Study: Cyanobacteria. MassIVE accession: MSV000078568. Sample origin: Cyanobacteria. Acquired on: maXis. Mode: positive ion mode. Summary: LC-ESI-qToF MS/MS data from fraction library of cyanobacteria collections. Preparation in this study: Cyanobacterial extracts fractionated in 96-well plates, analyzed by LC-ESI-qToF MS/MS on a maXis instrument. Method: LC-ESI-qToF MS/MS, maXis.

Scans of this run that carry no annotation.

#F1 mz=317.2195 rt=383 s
Ion m/z	106.0817	109.0625	122.0908	135.0755	143.0813	164.0057	185.1288	186.1375	195.0954	199.1501	205.0781	210.1166	235.1634	269.1848	284.1844	298.6819	299.2148	301.2097	303.8535	315.1887
abundance	63	52	56	52	63	93	52	49	51	56	58	73	69	66	72	52	54	83	54	100

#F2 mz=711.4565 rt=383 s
Ion m/z	162.1325	181.1022	239.1696	244.1355	283.1218	287.1920	303.1288	303.1704	359.1458	365.1987	377.1083	377.2242	379.2914	397.2872	399.2069	403.2256	418.2597	426.2421	441.0806	457.2146	490.2550	493.3359	506.3293	507.3016	598.3433	599.3413	696.4714	709.4665
abundance	23	19	19	20	18	20	27	18	18	21	18	20	26	27	18	18	18	20	18	19	23	20	24	19	100	57	18	18

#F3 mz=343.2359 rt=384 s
Ion m/z	107.0513	109.1027	123.1176	131.0878	145.0999	163.0724	173.1319	183.1649	190.0928	193.1594	218.1635	226.0895	269.2399	269.3085	289.1918	298.2643	301.1701	303.2252	304.2612	311.7763	314.7919	316.1388	325.2101	326.2128	327.2242	328.2965	341.1711	341.2053
abundance	8	8	7	8	8	19	7	7	8	9	7	7	7	8	7	8	10	9	7	8	7	7	100	21	8	9	8	29

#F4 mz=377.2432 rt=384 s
Ion m/z	119.0940	121.0657	127.0711	141.1425	161.1251	175.0990	185.1312	207.1150	229.0711	231.1816	241.2700	246.2138	251.1384	251.1920	253.0408	253.1976	257.1033	273.1667	276.0626	283.1481	322.1050	325.2311	327.8639	334.1630	339.2768	340.2906	361.2379	375.3125
abundance	57	84	62	65	68	63	81	54	56	56	56	63	68	59	56	54	100	66	57	74	72	87	66	63	59	69	81	60

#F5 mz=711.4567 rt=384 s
Ion m/z	131.0871	147.0725	153.0605	167.0630	191.0683	201.0333	220.0874	220.9327	296.1927	304.1168	347.2245	349.2376	351.2026	365.1899	388.2636	398.2961	402.2329	430.2248	443.2604	457.2138	500.7278	501.2997	533.2904	558.4232	598.3400	599.3505	600.3340	692.4316
abundance	18	10	9	11	10	9	9	10	11	10	10	11	11	9	9	9	10	9	10	10	10	18	10	11	100	35	17	16

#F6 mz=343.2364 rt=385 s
Ion m/z	116.0678	119.0819	132.0896	160.0811	163.0003	175.1440	193.9710	194.0874	224.8823	242.2482	242.9861	265.1052	267.2298	275.7125	275.7654	279.1636	290.8293	303.2325	304.2477	305.3436	323.1994	324.1949	325.2114	326.2091	326.2589	327.2071	341.2026	341.2387
abundance	6	5	6	5	6	7	5	5	7	5	6	7	6	7	7	6	5	7	7	6	6	5	100	25	6	8	24	7

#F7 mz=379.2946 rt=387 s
Ion m/z	49.9315	58.9008	107.0825	142.0833	173.1340	187.0731	199.1026	208.1252	209.0853	211.1193	216.9839	217.0924	223.1340	248.1516	277.1459	281.7374	291.1660	294.1863	297.2256	305.1808	336.2648	362.2914	365.2639	377.1740	377.2284	377.2626
abundance	40	27	26	26	30	28	23	24	29	24	23	24	23	23	24	24	29	27	27	27	28	27	32	40	54	100

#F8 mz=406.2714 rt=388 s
Ion m/z	131.0875	182.1003	207.1000	223.1320	226.9589	268.1380	319.1868	321.2171	326.1804	358.2679	359.1821	360.2564	361.2413	363.2809	375.1171	386.2740	387.2486	388.2493	388.3008	388.7621	389.2480	389.2862	390.2630	390.3046	391.1682	391.2978	403.2739	404.2287
abundance	5	6	5	6	5	5	6	5	5	7	6	10	7	8	5	7	100	37	11	6	16	7	6	16	5	7	6	6

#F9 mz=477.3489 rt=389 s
Ion m/z	95.0831	105.0695	107.0860	109.1001	125.0847	128.0682	151.1467	153.1237	157.1011	161.1274	173.1298	178.1531	179.1397	203.1504	211.1663	212.1748	230.1122	276.1882	280.2263	281.2297	308.2209	309.2231	311.2187	313.2234	402.2820	406.2556	407.2608	435.2443
abundance	11	12	11	17	10	15	100	13	10	10	15	9	17	10	50	14	10	13	60	12	92	29	10	11	10	12	12	9

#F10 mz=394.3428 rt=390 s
Ion m/z	113.0196	119.0811	149.0295	158.0902	172.1280	179.0988	183.0958	185.1340	196.1085	217.1888	225.1438	226.1518	237.1585	239.1879	241.1393	255.1534	265.1603	290.2581	296.1855	309.2198	327.2230	329.7011	376.2834	377.2811	378.2788	379.2828	384.6788	392.3050
abundance	57	34	36	35	42	35	52	46	35	42	40	60	60	34	34	82	34	37	42	37	36	35	60	81	33	100	43	61

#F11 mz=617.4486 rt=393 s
Ion m/z	108.0753	167.1122	223.9580	229.7920	263.1806	275.1818	289.1652	294.2166	323.0922	332.1998	339.2785	342.2288	343.2237	346.1725	347.1991	348.1938	351.2161	359.1873	365.2690	383.1971	406.2515	406.6902	507.1716	541.3219	559.5676	603.4382	614.3710	615.3383
abundance	45	43	43	51	43	43	44	43	51	49	42	58	42	47	46	55	43	48	53	43	62	44	47	59	43	44	68	100

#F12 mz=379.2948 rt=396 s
Ion m/z	107.9668	109.0980	143.0910	181.1239	185.0909	206.9840	207.1300	235.1699	243.0269	247.1399	255.1006	261.0929	263.1746	266.2120	279.2075	305.2504	329.2611	337.1450	338.1508	338.2277	339.9319	346.2805	355.2192	359.1485	360.1542	365.1574	377.2309	377.2772
abundance	45	39	39	42	38	43	51	43	38	69	44	36	43	38	53	41	37	40	36	48	39	39	37	66	37	37	100	61

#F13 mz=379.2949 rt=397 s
Ion m/z	91.0547	106.9507	107.9720	179.0671	183.1169	211.0584	211.1278	226.9408	228.0936	231.0097	260.1127	274.1551	280.1626	289.2523	299.1949	306.2281	308.1922	314.9622	335.2981	337.2064	343.1539	347.6929	353.7387	356.7286	361.2388	374.2231	377.1644	377.2331
abundance	47	36	41	38	38	41	38	37	37	41	41	41	41	38	43	42	42	43	43	56	40	37	38	43	47	38	39	100

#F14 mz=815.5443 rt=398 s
Ion m/z	135.0872	205.1210	218.1023	219.1677	243.9429	259.1505	273.1410	295.1736	325.2104	335.1633	338.2347	345.2329	355.1739	356.9053	360.1955	361.0232	374.1576	411.2914	435.3063	468.3215	495.3333	499.3537	534.2896	607.1407	744.7934	755.3959	777.1364	813.4703
abundance	53	56	51	46	46	47	48	46	54	48	56	54	47	56	51	51	62	46	47	100	46	58	56	51	49	53	70	47

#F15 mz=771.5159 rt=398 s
Ion m/z	192.0742	200.1008	220.1707	225.1035	245.1163	267.3171	295.1907	305.2015	330.1500	337.1156	366.2686	372.7152	395.1850	397.2902	428.2053	452.9817	467.1980	471.3544	474.2189	476.2023	498.2380	574.2875	580.3563	607.3192	654.7427	722.3199	768.9738	769.4430
abundance	69	75	66	94	100	80	69	64	64	62	62	64	80	66	81	78	62	69	64	62	67	86	62	69	88	62	67	69

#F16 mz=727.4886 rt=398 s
Ion m/z	119.0444	137.0910	174.0607	175.0679	182.1243	183.1249	274.0596	302.2150	326.1838	352.7997	378.2652	380.2477	383.1898	404.2402	406.2561	413.2231	422.2348	429.1902	440.2245	446.2646	495.3632	570.3782	576.3546	683.0015	697.3811	709.4484	715.3293	725.4178
abundance	53	68	71	62	55	52	60	55	59	56	82	73	58	71	100	84	56	52	56	60	58	56	56	60	56	79	59	67

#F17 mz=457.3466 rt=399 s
Ion m/z	148.1234	173.0937	174.1008	175.1109	191.1058	213.1254	215.1364	223.1369	224.1727	241.1617	285.1855	301.1812	353.2849	376.2678	379.2568	380.2602	397.2749	398.2675	413.3363	422.8922	436.3182	437.2998	439.3185	439.3586	440.3253	442.3065	454.2959	455.3125
abundance	13	100	18	23	81	17	15	15	13	15	16	13	15	12	21	14	31	25	18	12	12	16	39	15	21	15	18	43

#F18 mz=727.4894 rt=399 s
Ion m/z	149.0904	166.0849	167.1097	175.1489	191.1760	241.1902	282.1516	309.1853	335.1696	340.1555	340.1885	343.2202	369.2037	393.0709	403.2538	406.2595	425.3147	466.2648	499.2602	502.3291	511.2997	512.3488	521.8762	528.3025	705.4883	723.3472	724.4611	725.3802
abundance	76	78	97	84	72	71	64	71	76	66	74	66	64	64	64	100	91	71	71	67	76	71	84	66	72	72	81	76

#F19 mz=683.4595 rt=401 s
Ion m/z	176.9852	201.0396	209.0768	243.1200	275.0987	309.1576	319.1266	339.1837	344.1763	354.1172	359.1690	359.1992	419.2698	447.1844	455.2215	467.3016	479.3133	547.2822	578.2153	597.3230	598.3206	622.8669	638.6327	659.2429	664.0760	665.4410	673.9191	681.3831
abundance	68	65	72	60	55	74	100	55	62	71	69	74	57	91	57	55	66	57	60	60	57	66	95	62	60	57	68	66

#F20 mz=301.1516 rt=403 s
Ion m/z	107.9678	133.0958	136.0860	137.9756	147.1114	149.0953	157.0935	158.1154	161.1255	175.1468	181.0939	183.1112	187.1083	187.1519	188.1525	189.1668	193.1044	201.1199	207.1269	217.0453	241.1623	269.0784	269.1229	269.1620	280.0825	285.2143	299.0582	299.3084
abundance	55	86	63	63	67	78	100	65	87	67	56	78	86	69	64	90	62	99	58	54	56	60	63	63	77	85	58	64

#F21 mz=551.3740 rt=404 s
Ion m/z	131.0440	156.0748	168.0152	201.9955	203.9902	205.9877	207.9843	235.0658	241.1623	282.1415	318.1847	323.2534	373.8687	391.9319	393.9253	417.9242	419.9229	420.9279	421.2757	421.9197	422.9246	423.9172	477.2885	511.3490	525.3146	535.3941	549.2496	549.3424
abundance	17	16	26	48	99	53	24	18	20	19	18	16	16	25	50	17	100	42	17	96	34	48	20	21	19	17	24	24

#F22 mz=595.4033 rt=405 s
Ion m/z	55.0772	112.0489	115.1076	157.0984	161.1254	224.1964	238.9788	252.1998	262.1452	288.9182	294.1757	301.1484	302.1395	317.1129	317.2057	318.1090	318.2379	321.7235	331.1778	340.1553	358.1733	359.2364	377.2359	421.2073	445.7622	481.2988	505.8189	592.2500
abundance	35	32	31	33	35	36	30	93	32	32	33	33	31	100	42	40	32	30	35	30	31	30	32	33	35	54	30	33

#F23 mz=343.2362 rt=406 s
Ion m/z	115.9612	128.9788	129.0715	132.0896	182.0463	190.1371	195.1955	213.1105	257.1516	261.1311	262.1420	267.0014	269.2371	276.9931	285.2189	294.2413	301.1375	302.1390	303.1498	327.1368	328.2285	334.1544	341.2052	341.2805
abundance	7	6	7	7	7	8	7	6	7	6	6	6	6	7	7	7	100	25	6	6	8	7	25	6

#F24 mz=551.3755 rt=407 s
Ion m/z	107.0825	125.0601	127.0382	143.0981	156.0783	161.1331	166.0181	167.0249	168.0147	188.0653	201.9933	203.9901	205.9867	207.9830	249.1590	285.2157	289.2637	347.1661	391.9244	393.9290	416.6897	419.9218	421.9205	422.9246	423.9210	465.2426	534.3725	549.3346
abundance	15	17	14	14	14	15	21	15	29	16	24	89	62	18	16	15	14	14	16	29	16	100	85	22	43	22	15	18

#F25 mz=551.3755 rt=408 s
Ion m/z	127.0423	142.0643	143.0743	155.0695	166.0215	168.0207	201.9944	204.0280	205.9858	207.9759	214.0853	215.0853	271.1524	277.1431	337.1743	352.1797	357.1688	365.1574	412.8027	417.9289	419.9191	421.9164	481.2674	486.3107	489.1503	521.2449	535.7632	549.3538
abundance	36	32	35	33	38	31	29	31	85	30	29	38	33	29	28	33	30	32	33	29	100	65	31	30	35	29	37	31

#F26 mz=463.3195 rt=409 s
Ion m/z	115.1056	130.0754	137.1307	157.0972	167.1047	189.0849	189.1287	195.1179	197.1080	201.1158	208.1252	221.1228	224.8827	235.0600	237.1611	252.1780	268.2097	269.1330	288.1749	307.2322	386.8924	393.3159	394.2441	395.0942	401.3619	435.1986	444.3352	446.3640
abundance	75	69	80	73	69	73	69	100	66	86	68	68	68	85	66	66	80	66	76	75	68	73	71	80	86	95	85	69

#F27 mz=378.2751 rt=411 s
Ion m/z	44.9752	109.0980	132.1012	133.1050	142.0847	149.0540	157.0885	179.9311	180.9926	181.1077	182.0626	184.1201	185.0071	188.9890	197.1582	250.0363	261.2535	281.2296	283.2493	301.1365	313.8434	319.1534	337.0826	341.2074	360.7245	375.2449	376.2016	376.2550
abundance	25	18	18	31	42	19	19	24	18	27	20	19	19	19	18	20	29	19	18	94	32	23	22	55	18	100	24	68

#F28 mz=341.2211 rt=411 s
Ion m/z	105.0429	116.0320	123.1201	134.0825	139.0110	163.0742	175.1469	195.1233	195.1511	203.8232	229.0626	231.0611	256.1506	284.2518	301.1292	312.2447	320.2082	324.2455	324.3531	326.2615	339.1891
abundance	68	59	58	57	64	52	52	58	58	57	62	52	68	61	51	57	54	62	54	54	100

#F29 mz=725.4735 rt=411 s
Ion m/z	109.1021	163.1480	255.1767	286.0466	288.1664	302.1423	310.1380	333.1803	366.2610	375.1922	375.2458	375.3019	378.2603	384.1292	393.2209	397.2509	399.2629	444.2762	477.3105	497.3453	515.3131	572.7859	612.3615	613.3645	614.3630	614.4257	704.4632	707.4035
abundance	9	9	8	8	12	9	8	12	14	9	8	8	31	8	9	9	9	11	9	8	11	10	100	47	14	8	9	10

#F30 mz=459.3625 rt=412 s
Ion m/z	110.1065	115.0538	135.1142	144.9804	172.0811	174.1069	186.0047	199.0913	205.1552	208.1193	213.1310	214.0589	227.1370	229.1542	236.1597	241.0759	265.9196	270.1427	273.1509	358.1698	378.2656	379.2732	386.7160	421.1545	424.2686	441.3221	441.3652	457.3289
abundance	46	38	40	38	42	40	47	47	41	44	45	47	41	41	38	42	38	40	47	41	49	39	41	38	39	42	38	100

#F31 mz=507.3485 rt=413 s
Ion m/z	111.0420	127.0355	185.0043	193.1156	200.0980	230.1060	243.1850	260.2057	262.1841	281.1195	305.8694	307.1832	334.2056	381.1892	396.6617	421.2153	422.2257	423.4655	428.7944	435.2274	450.2703	453.2867	459.2985	468.2966	469.2938	469.3267	470.2863	504.3759
abundance	100	51	38	35	36	36	42	50	39	38	37	58	37	74	41	56	39	38	48	37	42	38	37	45	75	53	55	48

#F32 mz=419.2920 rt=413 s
Ion m/z	136.1325	147.1150	152.9870	155.1116	159.1031	161.1306	170.1025	171.0618	185.1316	210.1024	211.0729	262.1518	265.1348	293.1380	303.2157	305.8416	318.1600	323.1175	326.2341	341.2081	342.2133	371.2411	374.2654	402.2511	405.1707	411.7678	412.2243	414.0407
abundance	18	13	16	22	14	15	14	30	15	15	16	16	13	15	14	15	13	17	18	100	27	14	13	14	17	15	13	13

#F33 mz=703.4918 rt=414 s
Ion m/z	100.1098	115.0735	134.0990	170.1186	180.0995	198.1089	199.1138	220.1645	226.9467	228.1563	229.1604	238.1776	265.1154	297.2131	311.1975	325.2113	346.2137	346.2692	347.2538	348.2944	350.2660	420.2660	435.2845	448.3186	456.3045	491.2962	675.4632	699.6011
abundance	73	23	24	20	100	46	33	20	22	69	27	35	24	32	35	26	21	46	27	20	21	26	24	31	73	21	20	22

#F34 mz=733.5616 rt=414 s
Ion m/z	133.0867	177.0910	193.1572	375.2492	376.2493	377.2536	377.2943	378.2601	379.2630	380.2667	381.2761	420.2702	677.3903	731.4347
abundance	2	2	2	21	7	2	2	100	22	10	2	7	2	2

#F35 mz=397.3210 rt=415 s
Ion m/z	101.0187	109.0975	110.0595	121.0594	133.0590	133.0844	135.1110	142.0839	147.1163	156.0973	165.0898	175.1061	181.0944	201.1270	209.1116	233.2021	257.1870	267.1565	275.2142	291.2247	351.3000	352.2818	353.2867	369.3170	370.3214	379.2962	380.2808	381.2744
abundance	9	18	22	12	15	9	9	12	9	11	10	16	15	17	23	11	15	12	10	12	13	100	25	22	11	46	56	25

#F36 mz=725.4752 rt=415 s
Ion m/z	220.0917	288.1552	333.1720	375.2488	504.2668	515.3075	598.3461	612.3615	613.3637	614.3665	625.3976
abundance	4	7	3	6	4	6	5	100	39	8	4

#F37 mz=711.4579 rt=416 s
Ion m/z	124.0805	133.1005	197.0884	199.1054	230.9371	249.1429	288.1593	305.1494	313.1598	338.1725	359.1310	363.1913	371.2143	375.2458	376.2511	379.2995	402.1755	421.2730	529.1814	554.2604	604.3459	612.3625	613.3682	616.3959	658.3638	673.3865	691.8260	696.5194
abundance	28	27	23	23	26	23	52	24	26	24	23	24	24	25	23	23	27	23	25	24	26	100	38	24	25	26	27	25

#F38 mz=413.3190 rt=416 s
Ion m/z	107.0825	161.1303	173.0931	174.0712	183.1196	245.2254	263.1339	269.1907	271.1544	296.8996	301.1324	309.2010	313.2444	369.3128	371.2166	371.7169	377.2737	379.2947	393.2664	394.2809	395.2936	396.2943	397.3028	398.3170	410.2818	411.2418	411.3128	411.3437
abundance	32	22	31	23	24	29	35	25	100	24	28	32	38	43	25	27	32	32	31	28	41	27	76	62	24	29	37	41

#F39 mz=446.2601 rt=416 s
Ion m/z	119.0841	123.0296	131.0820	137.0561	143.0790	146.1042	152.0825	161.0573	167.1458	173.1350	175.1048	175.1452	180.0726	195.1104	214.1696	237.1579	244.2913	245.1507	301.2055	333.1912	365.2818	366.2872	376.9850	378.2627	400.2350	423.2076	425.3384	427.2791
abundance	41	29	26	27	27	29	30	28	32	29	30	42	28	26	27	32	28	33	36	29	27	56	27	30	27	43	100	37

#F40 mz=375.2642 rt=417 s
Ion m/z	180.9527	221.1438	265.1546	338.0999	342.1229	342.9149
abundance	87	100	87	85	100	88

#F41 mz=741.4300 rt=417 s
Ion m/z	151.0804	189.1289	200.9495	281.2502	292.1613	321.1675	378.2619	383.9816	392.2473	502.1646	544.2463	587.2679	601.2349	602.2430	603.2493	605.2578	627.3290	628.3350	643.3191	655.3273	671.3199	672.3194	673.3300	674.3214	698.3865	723.4020	737.4926	738.4760
abundance	9	10	10	9	9	9	12	11	10	9	11	11	34	14	20	9	24	12	11	10	100	40	44	14	12	10	18	14

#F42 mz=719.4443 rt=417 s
Ion m/z	171.1117	258.1245	268.1099	269.1057	341.1654	367.1791	369.1587	375.2625	379.1425	440.1904	440.2318	466.2094	467.2133	468.2251	484.2198	511.2665	537.2846	555.2921	565.2802	566.2817	583.2910	584.2938	585.2900	612.3640	651.3519	652.3556	653.3549	703.4624
abundance	5	3	8	3	4	7	9	3	4	3	3	22	9	4	6	5	7	6	13	3	100	30	9	3	31	15	5	3

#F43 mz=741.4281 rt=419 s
Ion m/z	274.1487	275.1554	292.1591	306.0886	318.1377	379.1781	557.2529	558.2650	559.2568	585.2443	586.2471	587.2535	601.2408	602.2429	603.2545	604.2555	605.2704	627.3294	628.3335	643.3252	645.3346	655.3264	656.3246	671.3214	672.3218	673.3273	674.3333	675.3286
abundance	6	3	4	2	5	2	3	3	4	6	3	3	36	9	13	5	3	8	3	9	2	6	3	100	36	22	10	4

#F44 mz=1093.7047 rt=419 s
Ion m/z	375.2509	651.3455	671.3187	672.3167	741.3990	742.4021	743.3983	744.3969	745.4003
abundance	2	3	4	2	100	41	13	4	2

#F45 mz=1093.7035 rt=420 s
Ion m/z	375.1010	375.2506	584.2927	629.9443	671.3196	672.3038	741.3969	742.3974	743.3980	744.3917
abundance	2	2	3	2	4	2	100	52	16	4

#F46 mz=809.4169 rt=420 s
Ion m/z	134.0734	203.1046	272.1744	281.1793	285.2322	305.1733	366.2495	369.1880	391.6512	399.1789	421.2970	454.3250	458.2407	465.2881	467.2232	467.2705	628.3468	671.3190	672.3179	673.3116	687.2936	694.6077	741.3957	742.3986	743.3930	744.4006	763.3810	764.3757
abundance	7	6	7	6	7	6	8	7	6	6	6	6	6	10	6	6	6	15	17	12	6	6	100	26	15	8	25	12

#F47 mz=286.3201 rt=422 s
Ion m/z	109.1061	123.0802	133.1141	145.1073	150.0615	150.1322	151.1093	156.0995	159.1281	163.1020	165.1649	179.1414	212.1265	218.1344	220.9271	229.1918	231.2021	234.1236	244.1385	245.2750	248.1323	249.2143	253.1995	264.1566	264.8104	266.1628	284.1373	284.3274
abundance	62	77	55	55	82	62	65	55	69	66	89	55	80	63	60	57	65	83	63	75	63	100	57	60	58	57	62	91

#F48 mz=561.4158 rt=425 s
Ion m/z	137.1352	167.0813	175.1073	183.0279	189.0901	209.1686	225.0466	261.1504	262.1742	280.1824	315.2093	323.8584	344.1869	355.2562	364.2410	400.6718	405.2105	409.2068	417.0429	448.1566	448.2746	465.2251	499.2822	505.3177	515.1953	537.3024	553.0517	558.2549
abundance	76	69	69	84	66	64	83	76	72	74	64	100	66	97	72	83	67	64	95	66	69	71	71	64	88	64	64	66

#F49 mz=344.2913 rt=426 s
Ion m/z	107.8519	116.0678	118.0812	129.0673	129.1256	134.0791	135.0837	173.1309	211.2038	232.1209	243.0977	284.2569	285.2633	292.2277	294.2392	301.1330	301.2118	310.2348	311.2418	312.2495	313.2537	321.6874	326.2744	327.2426	328.2483	341.2104	342.2101	342.2618
abundance	4	23	8	3	3	100	6	5	4	5	4	39	11	4	8	8	5	50	10	48	10	4	6	7	4	7	26	38

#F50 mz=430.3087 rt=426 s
Ion m/z	163.0794	173.0980	173.1294	191.1674	210.1395	247.1362	256.1693	257.1535	265.1570	267.2288	268.1634	289.2056	298.3171	333.2354	345.1768	366.2718	371.1868	381.2162	381.3211	385.2997	386.2379	393.3347	395.2950	399.2662	413.2999	427.3230	428.2498	428.2963
abundance	76	58	69	51	56	58	51	54	53	56	54	60	64	77	54	59	70	65	59	85	54	53	100	60	79	58	62	53

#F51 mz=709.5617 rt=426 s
Ion m/z	134.0941	156.0423	176.0354	180.9467	219.1201	327.2301	346.2722	363.1852	364.2423	365.2493	366.2579	367.2610	369.2604	371.1676	391.2217	430.2989	431.3034	441.2558	449.2227	490.1488	492.1603	493.3178	578.2330	611.4434	625.1076	635.3708	692.4740	707.4974
abundance	5	6	7	5	7	6	5	8	36	14	100	19	6	7	5	8	6	5	5	6	6	5	6	6	6	6	5	5
